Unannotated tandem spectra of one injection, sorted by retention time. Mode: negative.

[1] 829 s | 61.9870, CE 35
over 30%	61.9872
5 to 30%	61.9952
up to 5%	60.9919

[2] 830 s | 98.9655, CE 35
over 30%	82.9529 63.9078 57.0332

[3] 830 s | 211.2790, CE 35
over 30%	148.1122 146.0965 141.0005 64.9690 63.9612
5 to 30%	156.0115 136.0427 92.0493
up to 5%	134.0271 93.0333 91.9799 79.9561

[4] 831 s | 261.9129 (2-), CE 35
over 30%	270.9178 261.9132 258.4293 257.9289 235.9335
5 to 30%	428.8843 271.4194 248.9234 244.9389 231.9487 224.9418 222.9429 215.9373 74.9925

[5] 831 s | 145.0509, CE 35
over 30%	145.0510 118.0399
5 to 30%	117.9910 77.0132 50.9391

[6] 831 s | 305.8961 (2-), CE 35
over 30%	292.9085 292.4080 279.9173 279.4183 270.8998 270.4029 267.4282 266.9280 266.9144 266.4282 253.9375 244.9329 240.9599
5 to 30%	270.9151

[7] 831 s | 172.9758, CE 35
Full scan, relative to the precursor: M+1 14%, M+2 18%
over 30%	172.9760 132.9832 74.9925
5 to 30%	154.9587 154.9467 132.0556 90.9701
up to 5%	146.0350 133.9840 91.0290

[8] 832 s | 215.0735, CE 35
over 30%	215.0735
5 to 30%	149.1155 148.9608 147.0997 144.0081 143.9997 66.9648 65.9570
up to 5%	174.9404 159.0105 138.0387 132.9833 93.0526 92.0492

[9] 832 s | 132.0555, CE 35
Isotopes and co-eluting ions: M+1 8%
over 30%	132.0556 91.0289 74.9925 67.0289
5 to 30%	115.0026 105.0446 81.0445 71.0126 65.0133
up to 5%	126.1369 93.0001 69.0664 58.0284 54.9115

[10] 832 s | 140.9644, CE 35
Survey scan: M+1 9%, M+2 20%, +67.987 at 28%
over 30%	74.9926
up to 5%	63.9612

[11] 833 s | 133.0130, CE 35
over 30%	115.0025 74.9926 71.0126
5 to 30%	133.0131 106.0398 93.0001 91.0289 72.9919 65.0133

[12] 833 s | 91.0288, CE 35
over 30%	91.0289 74.9895
5 to 30%	59.9661 50.0024
up to 5%	72.9761 72.9035 65.0132 64.0180 62.0053

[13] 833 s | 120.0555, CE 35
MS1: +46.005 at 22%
over 30%	120.0555
up to 5%	101.9145 98.0217 94.9918 93.0445 79.0290 76.9192 72.8939 70.0122 65.0133 61.9871 60.9548

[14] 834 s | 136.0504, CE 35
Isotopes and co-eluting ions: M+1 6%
over 30%	136.0506 106.0398 96.0316 76.9901 67.0289
5 to 30%	118.0397 109.0397 95.0236

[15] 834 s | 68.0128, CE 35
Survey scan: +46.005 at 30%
over 30%	68.0129 50.0024
up to 5%	65.9973 63.9498 59.0796

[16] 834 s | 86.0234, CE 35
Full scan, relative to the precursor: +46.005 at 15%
over 30%	86.0235
5 to 30%	84.1131 79.8696 76.9613 75.0246 69.0566

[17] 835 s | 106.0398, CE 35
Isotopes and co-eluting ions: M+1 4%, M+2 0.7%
over 30%	106.0398
5 to 30%	65.0133 64.0180
up to 5%	86.9098 83.0183 59.9951 50.9354

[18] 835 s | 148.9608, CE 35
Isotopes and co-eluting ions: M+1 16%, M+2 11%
over 30%	148.9608 74.9925
up to 5%	106.0398 90.9700 75.9933

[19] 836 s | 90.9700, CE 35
over 30%	90.9701
5 to 30%	74.9895
up to 5%	83.9044 69.8897 66.9525 59.9661 50.0024

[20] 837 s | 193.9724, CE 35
over 30%	193.9724
up to 5%	191.9747 176.9666 82.9333 63.0897 61.9870 58.9958

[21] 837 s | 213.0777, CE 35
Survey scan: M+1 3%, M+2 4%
over 30%	213.0780
5 to 30%	149.1155 147.0999 64.9690 63.9612
up to 5%	157.0153 156.0114 148.1123 142.0042 141.0005 137.0464 136.0428 93.0527 92.0493

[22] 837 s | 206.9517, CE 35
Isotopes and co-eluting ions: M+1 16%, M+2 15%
over 30%	206.9518
5 to 30%	132.9832
up to 5%	74.9926

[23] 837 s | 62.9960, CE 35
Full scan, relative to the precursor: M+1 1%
over 30%	62.9961

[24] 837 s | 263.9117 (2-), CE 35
over 30%	259.9267 251.4224 250.9223 238.4326 237.9324 225.4426 224.9425 215.9367
5 to 30%	263.9117 259.4276 228.9270 224.9541 216.4373 202.9480

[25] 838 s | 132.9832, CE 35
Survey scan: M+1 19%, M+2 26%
over 30%	132.9833
5 to 30%	74.9926
up to 5%	115.0024 106.0398 93.0002 91.0289 71.0125 65.0133

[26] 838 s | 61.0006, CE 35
over 30%	60.9919

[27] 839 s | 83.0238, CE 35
over 30%	83.0238
up to 5%	66.9580 65.0133 56.0004

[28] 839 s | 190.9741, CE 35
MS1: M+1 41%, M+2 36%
over 30%	190.9742
up to 5%	164.9385 150.9587 132.9832 90.9702

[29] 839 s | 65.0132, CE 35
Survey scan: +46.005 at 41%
over 30%	65.0133
up to 5%	64.9690 64.0054

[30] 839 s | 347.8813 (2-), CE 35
over 30%	321.9028 313.3982 312.8953 299.9070 296.4218 295.9225 295.4243 287.4181 286.9175 277.9127 273.9285
5 to 30%	322.4029 299.9234 274.4283

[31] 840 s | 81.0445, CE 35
over 30%	81.0446
5 to 30%	65.0133 64.0181
up to 5%	78.9577 69.9172

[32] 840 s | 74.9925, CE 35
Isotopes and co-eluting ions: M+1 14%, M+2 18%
over 30%	74.9926

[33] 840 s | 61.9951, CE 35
over 30%	61.9872
5 to 30%	61.9952
up to 5%	60.9919

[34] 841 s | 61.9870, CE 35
over 30%	61.9871
5 to 30%	61.9952
up to 5%	60.9919

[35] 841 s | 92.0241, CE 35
over 30%	92.0241 65.0133
5 to 30%	50.0024
up to 5%	64.0180

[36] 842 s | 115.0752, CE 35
over 30%	115.0753 74.9925
5 to 30%	97.9299 89.0132 73.0395 71.0489
up to 5%	63.9607 59.0126

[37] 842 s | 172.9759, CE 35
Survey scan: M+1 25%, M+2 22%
over 30%	172.9760 132.9832 74.9926
5 to 30%	154.9588 154.9467 146.0351 132.0557 90.9701 65.0133
up to 5%	146.0711 133.9839 119.0240 106.0399 91.0289

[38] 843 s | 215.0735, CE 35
over 30%	215.0736
5 to 30%	149.1155 148.9610 147.0999 144.0082 66.9648 65.9570
up to 5%	174.9404 143.9998 142.9964 138.0385 132.9832 93.0527 74.9926

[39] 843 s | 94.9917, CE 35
over 30%	76.9688
5 to 30%	94.9917

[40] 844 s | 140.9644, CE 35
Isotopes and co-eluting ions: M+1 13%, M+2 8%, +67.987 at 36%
over 30%	74.9926
5 to 30%	63.9612
up to 5%	75.9934

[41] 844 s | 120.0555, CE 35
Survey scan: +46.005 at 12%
over 30%	120.0556
up to 5%	118.0398 108.0080 94.9917 93.0082 79.0289 65.9972 65.0133 61.9871 59.0005 56.9175

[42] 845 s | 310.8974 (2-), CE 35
over 30%	293.9234 285.4203 284.9177 272.4289 271.9293 258.9399 250.4336 249.9339 237.4442 236.9435
5 to 30%	306.9135 297.9095 245.9490 223.9544

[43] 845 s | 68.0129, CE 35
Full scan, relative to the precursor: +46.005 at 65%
over 30%	68.0129 50.0024
up to 5%	65.9973

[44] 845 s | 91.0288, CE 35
over 30%	91.0289 74.9895
5 to 30%	64.0181 59.9660 50.0024
up to 5%	75.9611 65.0134

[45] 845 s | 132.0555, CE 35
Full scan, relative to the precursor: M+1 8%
over 30%	132.0556 91.0289 67.0289
5 to 30%	105.0446 81.0446 74.9925 65.0133 64.0181
up to 5%	125.1490 93.0002 77.0133 76.0355 66.0336 50.0025

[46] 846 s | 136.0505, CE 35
over 30%	136.0507
5 to 30%	133.9839 118.0397 109.0394 106.0398 96.0317 95.0240 77.0132 76.9901 75.9934 68.0128 67.0290 65.0133 63.9613

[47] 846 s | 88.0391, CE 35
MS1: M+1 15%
over 30%	88.0391
5 to 30%	66.8607 55.7591 52.5349 50.2004

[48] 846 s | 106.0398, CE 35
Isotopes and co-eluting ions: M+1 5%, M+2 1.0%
over 30%	106.0399
5 to 30%	65.0133 64.0180
up to 5%	79.0289 59.9953

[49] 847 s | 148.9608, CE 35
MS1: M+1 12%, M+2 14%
over 30%	148.9609 74.9926
up to 5%	106.0400 75.9933

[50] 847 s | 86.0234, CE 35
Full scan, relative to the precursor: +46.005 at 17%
over 30%	86.0235
5 to 30%	81.9005 63.9637

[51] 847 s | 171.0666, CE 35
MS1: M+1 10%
over 30%	171.0668 144.0556 65.0133
5 to 30%	148.9609 130.0398 129.0447 127.1115 127.0754 106.0397 105.0445 96.9588 89.0132 81.0444 78.9577

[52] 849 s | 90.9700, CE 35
over 30%	90.9702
5 to 30%	74.9896 50.0024
up to 5%	64.0180

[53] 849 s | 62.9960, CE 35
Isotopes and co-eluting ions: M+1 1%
over 30%	62.9961
up to 5%	60.9919

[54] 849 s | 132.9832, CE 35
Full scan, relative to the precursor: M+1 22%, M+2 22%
over 30%	132.9833
5 to 30%	74.9926
up to 5%	115.0026 106.0398 93.0001 91.0289 65.0133

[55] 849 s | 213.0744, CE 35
over 30%	213.0780
5 to 30%	149.1155 147.0999 64.9690 63.9612
up to 5%	157.0151 148.1120 142.0041 141.0006 137.0464 136.0428 93.0527 92.0493 65.9684

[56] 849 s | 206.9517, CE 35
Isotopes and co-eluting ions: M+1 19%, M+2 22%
over 30%	206.9519
5 to 30%	132.9833
up to 5%	188.9414 74.9926

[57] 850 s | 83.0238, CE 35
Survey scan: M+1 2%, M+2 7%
over 30%	83.0238
up to 5%	65.9974 65.0133

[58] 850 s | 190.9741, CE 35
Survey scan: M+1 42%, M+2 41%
over 30%	190.9742
up to 5%	164.9386 150.9584 132.9833 90.9701 74.9926

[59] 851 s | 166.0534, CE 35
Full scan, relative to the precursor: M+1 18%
over 30%	166.0535 79.9561
up to 5%	151.0689 150.0081 139.0504 125.0345 124.0503 97.0394 82.0398 81.0446 80.9639 74.9923 63.9567 63.9241

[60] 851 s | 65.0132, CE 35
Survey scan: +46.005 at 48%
over 30%	65.0133
up to 5%	64.9690 64.0055

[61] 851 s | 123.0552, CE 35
over 30%	123.0553 82.0286 81.0446
5 to 30%	121.1234 96.0441 95.0601 66.0084 65.0133 64.0180 60.9918 58.0285 57.9435

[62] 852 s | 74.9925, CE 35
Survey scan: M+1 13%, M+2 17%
over 30%	74.9926

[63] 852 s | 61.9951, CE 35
over 30%	61.9871
5 to 30%	61.9952

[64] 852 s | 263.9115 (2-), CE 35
over 30%	259.9271 250.9221 237.9324 225.4428 224.9424 215.9373
5 to 30%	263.9123 260.4276 259.4280 251.4223 238.4324 228.9268 216.4377 202.9473

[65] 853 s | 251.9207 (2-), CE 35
over 30%	277.9426 251.9211 238.9312 238.4327 225.9415 225.4430 216.9361 203.9466
5 to 30%	269.9658 239.4313 226.4413 220.1134 216.4377 74.9925

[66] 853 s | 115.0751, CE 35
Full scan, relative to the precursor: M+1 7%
over 30%	115.0753 74.9926
5 to 30%	108.9809 98.0239 97.0342 96.0706 75.9872 73.0394 71.0490 65.0662 64.0247 58.0285 56.0002

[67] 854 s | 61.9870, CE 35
over 30%	61.9871
5 to 30%	61.9952
up to 5%	60.9919

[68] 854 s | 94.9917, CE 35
over 30%	76.9688
5 to 30%	94.9917

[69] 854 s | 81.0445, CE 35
over 30%	81.0446
5 to 30%	65.0133 64.0180
up to 5%	78.9578 75.9862

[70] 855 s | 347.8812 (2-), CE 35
over 30%	334.8913 322.4024 321.9037 313.3961 312.8967 309.4125 308.9118 300.4076 299.9092 299.8940 295.9221 286.9173 274.4284 273.9280

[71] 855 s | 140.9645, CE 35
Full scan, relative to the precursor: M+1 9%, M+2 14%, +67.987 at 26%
over 30%	74.9926
5 to 30%	63.9612
up to 5%	140.9646

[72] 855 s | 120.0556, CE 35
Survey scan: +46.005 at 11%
over 30%	120.0555
up to 5%	105.0318 94.9918 93.0446 93.0082 79.0288 65.0133 61.9870

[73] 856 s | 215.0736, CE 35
over 30%	215.0736
5 to 30%	149.1154 148.9608 147.0999 143.9997 66.9648 65.9570
up to 5%	174.9402 159.0107 144.0080 142.9964 138.0383 132.9833 93.0527

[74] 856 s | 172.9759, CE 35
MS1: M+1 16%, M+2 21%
over 30%	172.9760 132.9832 74.9925
5 to 30%	154.9588 154.9469 146.0350 132.0556 90.9701 65.0133
up to 5%	133.9840 119.0238 105.0447 91.0289 67.0289

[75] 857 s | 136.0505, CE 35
over 30%	136.0507 133.9842 109.0396 96.0318 95.0239
5 to 30%	132.9450 119.9498 118.0401 106.0398 94.0400 93.0334 67.0290 65.0133 63.9800

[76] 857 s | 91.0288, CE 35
over 30%	91.0289 74.9895
5 to 30%	50.0024
up to 5%	70.9728 64.0181 63.9451 63.9294 59.9661 53.0307

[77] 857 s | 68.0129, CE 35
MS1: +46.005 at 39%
over 30%	68.0129 50.0024
up to 5%	65.9973

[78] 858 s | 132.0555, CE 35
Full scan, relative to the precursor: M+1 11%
over 30%	132.0556 105.0446 91.0289 67.0289
5 to 30%	81.0446 74.9925 65.0133 64.0180
up to 5%	115.0026 106.0397 93.0000 90.0166 58.0286 50.0024

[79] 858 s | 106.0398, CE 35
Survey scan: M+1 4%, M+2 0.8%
over 30%	106.0398
5 to 30%	65.0133 64.0180
up to 5%	79.0290

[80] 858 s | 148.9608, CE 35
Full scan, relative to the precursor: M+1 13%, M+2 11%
over 30%	148.9609 74.9925
up to 5%	106.0398 90.9702 75.9933

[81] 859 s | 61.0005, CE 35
over 30%	60.9919

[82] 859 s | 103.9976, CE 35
over 30%	84.2891 75.9932 60.0078
5 to 30%	94.2679 88.4040 81.2127 78.6280 67.6836 57.6118 57.2773 55.5547

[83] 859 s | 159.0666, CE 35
over 30%	159.0667 132.0556 106.0398 78.9176 74.9926 65.0133
5 to 30%	135.9817 133.0395 132.9834 119.0478 118.0399 93.0524 91.0288 76.9901

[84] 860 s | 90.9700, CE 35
over 30%	90.9701
5 to 30%	74.9896 50.0024
up to 5%	72.9161 69.0029 64.0055 59.9661

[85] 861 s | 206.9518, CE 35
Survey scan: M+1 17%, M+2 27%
over 30%	206.9518
5 to 30%	132.9832
up to 5%	74.9925

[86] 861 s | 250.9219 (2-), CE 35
over 30%	276.9426 268.9647 250.9235 237.9318 225.4425 224.9537 224.9419 215.9373 202.9467
5 to 30%	238.4324 237.9438 237.9042 228.9262 216.4375

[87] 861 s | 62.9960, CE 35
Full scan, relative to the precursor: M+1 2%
over 30%	62.9961
up to 5%	60.9919

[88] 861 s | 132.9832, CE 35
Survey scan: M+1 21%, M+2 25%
over 30%	132.9833
5 to 30%	74.9926
up to 5%	115.0025 106.0399 93.0000 91.0289 71.0126 65.0133

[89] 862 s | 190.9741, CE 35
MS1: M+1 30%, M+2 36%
over 30%	190.9743
up to 5%	172.9635 164.9387 150.9583 132.9833 90.9703

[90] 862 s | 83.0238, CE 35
over 30%	83.0238
up to 5%	76.0159 65.0133 56.0003

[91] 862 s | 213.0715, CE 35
over 30%	149.1155 147.0999 64.9690 63.9612
5 to 30%	157.0154 156.0117 148.1123 142.0041 141.0005 137.0462 136.0427 93.0527 92.0493 65.9684

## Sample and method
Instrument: Q Exactive
Study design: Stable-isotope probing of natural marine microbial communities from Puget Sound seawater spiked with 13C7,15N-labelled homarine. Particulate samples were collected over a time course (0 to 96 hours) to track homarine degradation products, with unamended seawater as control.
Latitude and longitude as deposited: 48.15 N, 123.01 W
Time: 0 hours
Dose: 90 nM
Setting: Puget Sound seawater, 8 m depth, summer
Method: HILIC negative mode DDA
Material: marine particulate matter on filter
Treatment: 13C7,15N-labelled homarine
Data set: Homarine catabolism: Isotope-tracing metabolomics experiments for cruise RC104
